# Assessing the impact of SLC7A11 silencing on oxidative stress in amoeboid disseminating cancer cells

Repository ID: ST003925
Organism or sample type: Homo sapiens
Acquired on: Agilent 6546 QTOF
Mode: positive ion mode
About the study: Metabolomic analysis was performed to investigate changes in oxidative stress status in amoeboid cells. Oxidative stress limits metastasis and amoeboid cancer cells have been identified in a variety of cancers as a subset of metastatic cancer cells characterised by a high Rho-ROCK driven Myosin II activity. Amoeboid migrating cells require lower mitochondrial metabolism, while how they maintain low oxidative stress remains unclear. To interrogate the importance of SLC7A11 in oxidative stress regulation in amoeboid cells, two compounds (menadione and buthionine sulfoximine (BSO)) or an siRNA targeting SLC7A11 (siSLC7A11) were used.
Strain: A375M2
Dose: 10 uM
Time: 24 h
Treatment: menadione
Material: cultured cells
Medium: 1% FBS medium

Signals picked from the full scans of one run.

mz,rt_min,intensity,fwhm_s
515.019,10.72,5.4e3,5
428.227,10.74,1.9e4,5
141.101,10.74,1.7e4,6
143.080,10.74,1.7e4,7
493.037,10.74,1.6e4,6
251.100,10.74,1.6e4,6
833.465,10.74,1.3e4,5
574.279,10.74,1.1e4,6
113.004,10.74,1.0e4,11
212.035,10.76,1.1e4,13
128.069,10.76,6.3e3,13
360.119,10.76,5.8e3,4
396.896,10.76,5.6e3,14
531.214,10.77,1.2e4,4
370.217,10.77,1.1e4,7
197.988,10.77,1.1e4,14
201.067,10.77,9.1e3,14
398.075,10.77,7.4e3,5
166.046,10.77,5.5e3,16
265.102,10.79,1.3e4,14
323.143,10.79,8.3e3,11
826.781,10.79,6.3e3,4
623.974,10.81,6.9e3,13
283.149,10.81,5.6e3,14
273.082,10.81,5.5e3,4
629.991,10.81,5.4e3,10
450.240,10.82,2.3e4,4
410.067,10.82,2.0e4,15
260.183,10.82,1.9e4,5
608.007,10.82,8.7e3,14
877.489,10.82,8.3e3,8
312.491,10.82,5.8e3,6
705.209,10.84,1.5e4,18
930.770,10.86,8.6e3,19
930.630,10.86,8.0e3,17
868.584,10.86,7.9e3,8
921.988,10.86,7.0e3,9
1001.978,10.86,6.7e3,7
655.234,10.86,6.7e3,5
930.839,10.86,5.8e3,16
992.751,10.86,5.3e3,7
868.787,10.87,8.2e3,11
868.722,10.87,7.8e3,8
1002.208,10.87,7.6e3,7
921.624,10.87,7.5e3,8
921.767,10.87,7.1e3,7
930.699,10.87,7.0e3,18
1002.139,10.87,7.0e3,8
868.654,10.87,7.0e3,12
930.481,10.87,6.9e3,9
1002.291,10.87,6.6e3,10
930.645,10.87,6.6e3,8
921.855,10.87,6.4e3,7
1085.486,10.87,5.9e3,7
939.699,10.87,5.4e3,6
300.335,10.89,1.6e4,10
209.090,10.89,9.0e3,9
1002.056,10.89,8.7e3,8
921.697,10.89,6.2e3,8
471.056,10.91,3.2e4,5
557.249,10.91,2.6e4,4
579.232,10.91,2.6e4,4
295.094,10.91,2.5e4,6
112.111,10.91,2.0e4,7
701.487,10.91,2.0e4,5
113.070,10.91,2.0e4,6
229.152,10.91,1.9e4,5
183.147,10.91,1.8e4,5
574.279,10.91,1.4e4,4
125.070,10.91,1.4e4,5
169.132,10.91,1.4e4,5
472.252,10.91,1.2e4,5
493.036,10.91,1.2e4,6
596.260,10.91,1.0e4,4
183.111,10.91,8.9e3,5
317.085,10.91,8.2e3,4
362.128,10.91,7.9e3,4
968.475,10.91,7.7e3,7
325.121,10.91,7.4e3,4
138.090,10.91,7.2e3,5
921.509,10.91,7.2e3,5
647.019,10.91,6.7e3,4
509.003,10.91,6.2e3,4
1022.281,10.91,5.5e3,5
416.224,10.92,1.3e4,4
551.233,10.92,1.3e4,5
926.255,10.92,5.3e3,11
165.061,10.92,5.2e3,4
201.067,10.96,6.9e3,4
113.004,10.96,6.9e3,5
1022.065,10.96,6.5e3,6
326.129,10.97,2.5e4,9
370.095,10.97,1.1e4,6
1100.059,10.97,6.5e3,6
277.113,10.99,2.7e4,6
255.131,10.99,1.1e4,5
932.558,10.99,6.3e3,12
926.412,10.99,5.5e3,5
452.220,11.01,2.8e4,5
216.121,11.01,1.6e4,5
304.209,11.02,2.7e4,5
857.455,11.04,2.0e4,6
879.436,11.04,1.3e4,5
516.277,11.06,1.2e4,4
1024.501,11.06,5.3e3,7
533.302,11.09,1.3e4,7
922.154,11.11,6.3e3,5
1024.674,11.11,6.1e3,11
538.291,11.12,9.9e3,4
295.148,11.12,5.4e3,6
273.164,11.17,2.5e4,12
304.152,11.17,8.5e3,4
1024.601,11.17,7.0e3,14
304.208,11.19,2.1e4,5
560.303,11.19,9.8e3,4
275.103,11.21,1.1e4,5
444.254,11.21,9.4e3,4
987.990,11.21,5.4e3,8
297.084,11.22,1.6e4,6
120.079,11.22,7.0e3,8
582.315,11.24,9.2e3,5
309.123,11.29,2.3e4,11
386.128,11.29,1.2e4,5
896.532,11.29,5.4e3,10
295.148,11.31,6.6e3,12
353.113,11.32,1.2e4,9
360.198,11.32,9.6e3,4
331.105,11.32,5.6e3,6
143.071,11.34,3.1e4,5
115.053,11.34,2.4e4,6
117.056,11.34,2.0e4,6
170.058,11.34,1.6e4,5
142.063,11.34,1.5e4,5
321.127,11.34,1.5e4,4
199.069,11.34,9.8e3,4
566.029,11.34,7.1e3,4
368.089,11.34,7.1e3,4
298.867,11.36,1.7e4,20
374.104,11.36,1.4e4,7
544.049,11.36,1.0e4,5
126.935,11.36,6.6e3,24
102.924,11.37,2.7e4,25
488.244,11.37,1.6e4,5
434.840,11.37,9.4e3,25
450.806,11.37,8.0e3,19
218.887,11.37,8.0e3,25
372.867,11.37,6.1e3,6
242.914,11.37,6.1e3,15
136.929,11.37,5.9e3,25
390.878,11.39,3.3e4,10
510.226,11.39,1.5e4,6
258.879,11.39,9.2e3,11
282.890,11.39,8.7e3,22
566.840,11.39,7.6e3,8
456.823,11.39,7.4e3,7
140.948,11.39,7.0e3,27
304.883,11.39,6.6e3,11
202.922,11.39,6.5e3,23
252.863,11.39,6.4e3,19
374.900,11.39,5.3e3,7
428.824,11.41,1.8e4,10
196.915,11.41,9.8e3,8
320.849,11.41,6.3e3,12
293.132,11.41,6.1e3,6
118.927,11.41,6.1e3,26
249.155,11.42,6.8e3,5
261.127,11.42,5.4e3,12
574.028,11.44,2.7e4,4
318.108,11.46,1.1e4,6
136.041,11.46,9.7e3,5
719.229,11.47,3.3e4,3
1604.044,11.51,6.3e3,7
146.058,11.52,1.9e4,6
117.056,11.52,1.2e4,4
130.063,11.54,2.9e4,6
132.079,11.54,2.4e4,5
158.082,11.54,2.1e4,6
103.053,11.54,1.9e4,5
313.112,11.54,1.5e4,6
144.079,11.54,1.3e4,4
104.048,11.54,1.2e4,4
299.106,11.56,2.2e4,6
1574.886,11.59,5.8e3,6
1471.362,11.62,6.3e3,10
1543.707,11.67,6.2e3,5
1608.863,11.79,6.0e3,9
1512.190,11.81,6.4e3,8
1416.968,11.82,7.7e3,8
324.046,11.87,2.1e4,6
186.055,11.87,8.7e3,4
1121.716,11.89,1.3e4,5
1120.389,11.89,1.2e4,5
1201.906,11.89,9.3e3,5
1050.422,11.89,7.8e3,4
1121.853,11.89,7.3e3,5
1121.783,11.91,7.8e3,4
1403.890,11.91,7.3e3,12
1130.114,11.92,7.6e3,5
1527.527,11.92,6.2e3,6
1292.505,11.92,5.6e3,4
1128.724,11.97,7.9e3,4
299.105,12.01,6.3e3,6
126.053,12.02,3.4e4,7
104.048,12.02,2.8e4,7
146.094,12.02,2.5e4,5
117.055,12.02,1.8e4,5
129.067,12.02,1.6e4,5
172.073,12.02,1.3e4,5
263.134,12.02,1.2e4,5
505.036,12.02,1.1e4,5
203.114,12.02,1.1e4,4
107.047,12.02,1.1e4,5
329.077,12.02,9.0e3,5
105.043,12.02,8.7e3,4
1437.136,12.02,6.5e3,9
372.146,12.04,1.7e4,4
574.277,12.04,1.0e4,4
131.047,12.04,1.0e4,4
331.203,12.17,1.2e4,11
328.326,12.21,9.7e3,4
198.949,12.26,5.3e3,11
935.380,12.36,6.9e3,5
1460.626,12.37,2.7e4,9
1280.523,12.37,2.2e4,8
852.276,12.37,2.1e4,7
854.110,12.37,1.9e4,7
1459.911,12.37,1.7e4,11
1140.931,12.37,1.7e4,4
933.478,12.37,1.6e4,7
933.114,12.37,1.5e4,6
1023.029,12.37,1.5e4,10
1155.800,12.37,1.5e4,8
1136.601,12.37,1.4e4,5
1280.276,12.37,1.4e4,10
933.386,12.37,1.4e4,9
1299.641,12.37,1.4e4,11
930.119,12.37,1.3e4,7
1485.457,12.37,1.3e4,9
318.137,12.37,1.3e4,6
1138.025,12.37,1.2e4,11
1142.684,12.37,1.2e4,8
852.021,12.37,1.2e4,6
1040.323,12.37,1.1e4,8
229.137,12.37,1.1e4,5
947.566,12.37,1.1e4,7
852.610,12.37,1.1e4,4
1463.168,12.37,1.0e4,11
1299.529,12.37,1.0e4,12
1039.920,12.37,1.0e4,9
854.358,12.37,1.0e4,5
1155.255,12.37,9.8e3,11
1028.416,12.37,9.2e3,6
945.752,12.37,9.1e3,5
1305.144,12.37,8.9e3,11
1488.454,12.37,8.5e3,5
1022.028,12.37,8.4e3,6
1465.895,12.37,8.3e3,7
1043.820,12.37,7.9e3,8
935.666,12.37,7.8e3,6
1463.891,12.37,7.7e3,7
949.290,12.37,7.3e3,10
1307.649,12.37,7.1e3,7
1024.526,12.39,3.4e4,7
929.937,12.39,3.3e4,7
931.661,12.39,3.2e4,7
1460.465,12.39,3.1e4,9
931.570,12.39,3.1e4,7
1460.180,12.39,3.1e4,8
931.753,12.39,3.0e4,8
929.389,12.39,2.9e4,7
931.480,12.39,2.8e4,8
1138.249,12.39,2.7e4,7
1022.928,12.39,2.6e4,8
852.192,12.39,2.6e4,7
930.027,12.39,2.4e4,7
1280.654,12.39,2.4e4,8
1460.606,12.39,2.4e4,8
1277.407,12.39,2.3e4,9
931.934,12.39,2.2e4,7
1155.359,12.39,2.1e4,8
1299.655,12.39,2.1e4,9
852.110,12.39,2.0e4,7
1460.751,12.39,2.0e4,8
1024.427,12.39,2.0e4,10
1459.893,12.39,1.9e4,8
1299.775,12.39,1.9e4,8
854.025,12.39,1.9e4,9
931.387,12.39,1.8e4,8
1138.137,12.39,1.8e4,8
1282.651,12.39,1.8e4,6
1280.540,12.39,1.8e4,9
933.568,12.39,1.8e4,7
1026.322,12.39,1.7e4,7
1460.203,12.39,1.7e4,11
929.299,12.39,1.7e4,7
1282.525,12.39,1.7e4,9
1485.614,12.39,1.6e4,5
1026.721,12.39,1.6e4,8
933.295,12.39,1.6e4,8
1280.288,12.39,1.6e4,10
1155.694,12.39,1.6e4,9
1299.512,12.39,1.6e4,10
1025.132,12.39,1.6e4,7
1026.119,12.39,1.5e4,7
1026.421,12.39,1.5e4,8
1026.224,12.39,1.5e4,7
854.190,12.39,1.5e4,7
1463.322,12.39,1.5e4,8
1304.516,12.39,1.4e4,9
1304.640,12.39,1.4e4,5
1485.314,12.39,1.4e4,9
1042.321,12.39,1.4e4,7
1302.523,12.39,1.4e4,5
933.021,12.39,1.3e4,9
853.940,12.39,1.3e4,7
1140.027,12.39,1.3e4,9
1463.601,12.39,1.3e4,8
1027.122,12.39,1.3e4,7
1040.023,12.39,1.3e4,10
1026.838,12.39,1.3e4,11
933.654,12.39,1.3e4,8
932.027,12.39,1.3e4,7
852.527,12.39,1.3e4,7
1302.650,12.39,1.3e4,9
933.205,12.39,1.3e4,8
1159.787,12.39,1.2e4,9
1463.186,12.39,1.2e4,6
1282.399,12.39,1.2e4,6
1466.175,12.39,1.2e4,6
1158.144,12.39,1.2e4,9
1463.472,12.39,1.2e4,6
1459.750,12.39,1.2e4,17
1159.911,12.39,1.2e4,7
852.028,12.39,1.1e4,9
1281.149,12.39,1.1e4,4
1042.223,12.39,1.1e4,5
1485.163,12.39,1.1e4,5
1300.172,12.39,1.0e4,8
1162.236,12.39,1.0e4,6
1302.772,12.39,1.0e4,11
1282.266,12.39,1.0e4,4
1158.354,12.39,1.0e4,6
1158.242,12.39,1.0e4,8
935.022,12.39,1.0e4,5
1026.023,12.39,1.0e4,5
945.473,12.39,9.8e3,6
1305.284,12.39,9.7e3,7
1160.242,12.39,9.7e3,12
1485.748,12.39,9.5e3,5
1300.267,12.39,9.5e3,11
1463.033,12.39,9.4e3,6
1043.720,12.39,9.4e3,6
1028.820,12.39,9.2e3,4
1282.792,12.39,8.9e3,10
1485.029,12.39,8.7e3,5
1488.604,12.39,8.7e3,10
1286.027,12.39,8.7e3,7
1143.023,12.39,8.7e3,7
1305.269,12.39,8.6e3,6
1278.207,12.39,8.4e3,5
1307.522,12.39,8.3e3,9
1162.685,12.39,8.2e3,5
1162.348,12.39,7.8e3,4
1488.582,12.39,7.3e3,7
931.844,12.41,2.9e4,8
1022.126,12.41,2.5e4,8
1460.029,12.41,2.4e4,8
1135.583,12.41,2.4e4,8
1280.412,12.41,2.3e4,7
1138.376,12.41,2.3e4,9
1024.327,12.41,1.7e4,8
933.753,12.41,1.6e4,5
1040.124,12.41,1.6e4,7
1283.397,12.41,1.4e4,8
1140.133,12.41,1.4e4,10
1300.286,12.41,1.4e4,9
1159.690,12.41,1.4e4,10
1158.126,12.41,1.3e4,6
1158.023,12.41,1.3e4,8
1304.768,12.41,1.2e4,9
1043.917,12.41,1.2e4,9
1040.226,12.41,1.2e4,7
1485.598,12.41,1.2e4,12
1277.284,12.41,1.1e4,7
1140.149,12.41,1.1e4,7
931.297,12.41,1.1e4,7
1157.919,12.41,1.0e4,8
1488.740,12.41,1.0e4,5
1299.397,12.41,9.9e3,7
1160.576,12.41,9.6e3,4
1143.246,12.41,9.5e3,10
1466.605,12.41,9.2e3,7
1282.544,12.41,9.1e3,8
1278.648,12.41,9.0e3,8
1463.745,12.41,9.0e3,9
1156.020,12.41,9.0e3,7
935.117,12.41,8.8e3,7
1465.745,12.41,8.4e3,7
1155.142,12.41,8.3e3,14
1139.920,12.41,8.2e3,6
